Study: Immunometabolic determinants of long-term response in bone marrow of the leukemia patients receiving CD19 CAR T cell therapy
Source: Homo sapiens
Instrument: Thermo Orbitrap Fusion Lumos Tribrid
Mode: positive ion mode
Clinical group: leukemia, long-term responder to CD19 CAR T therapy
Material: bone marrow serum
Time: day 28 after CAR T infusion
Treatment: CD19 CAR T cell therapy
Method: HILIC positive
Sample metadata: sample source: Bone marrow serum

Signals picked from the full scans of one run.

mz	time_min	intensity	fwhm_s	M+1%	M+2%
175.071	8.93	4.3e5	5	-	-
489.187	8.93	4.0e5	2	-	-
96.068	8.93	3.3e5	8	-	-
171.089	8.93	3.0e5	7	-	-
227.034	8.93	2.3e5	6	-	-
261.145	8.93	2.2e5	2	-	-
122.071	8.93	1.9e5	15	-	-
124.087	8.94	1.5e6	13	-	-
125.071	8.94	8.3e5	6	10	-
95.060	8.94	7.8e5	11	-	-
383.041	8.94	6.6e5	4	-	-
202.155	8.94	6.3e5	3	-	-
214.006	8.94	5.9e5	5	-	-
81.045	8.94	5.6e5	25	-	-
157.074	8.94	4.8e5	11	-	-
97.076	8.94	4.4e5	29	-	-
85.028	8.94	3.7e5	2	-	-
109.076	8.94	3.6e5	9	-	-
126.103	8.94	2.9e5	8	-	-
317.083	8.94	2.1e5	2	-	-
184.144	8.94	1.7e5	3	-	-
178.290	8.94	1.7e5	13	-	-
361.059	8.95	1.5e6	3	10	-
333.061	8.95	9.5e5	3	12	-
339.077	8.95	9.1e5	3	12	-
351.033	8.95	8.5e5	3	-	-
118.086	8.95	8.0e5	10	-	-
152.032	8.95	6.2e5	2	-	-
373.015	8.95	5.8e5	3	-	-
108.056	8.95	5.6e5	4	-	-
80.049	8.95	5.2e5	2	-	-
131.034	8.95	4.6e5	2	-	-
355.042	8.95	3.3e5	3	-	-
375.011	8.95	3.0e5	2	-	-
353.029	8.95	2.6e5	3	-	-
82.052	8.95	2.4e5	12	-	-
79.042	8.95	2.4e5	3	-	-
480.113	8.95	2.1e5	2	-	-
264.001	8.95	2.0e5	5	-	-
317.095	8.95	1.9e5	2	-	-
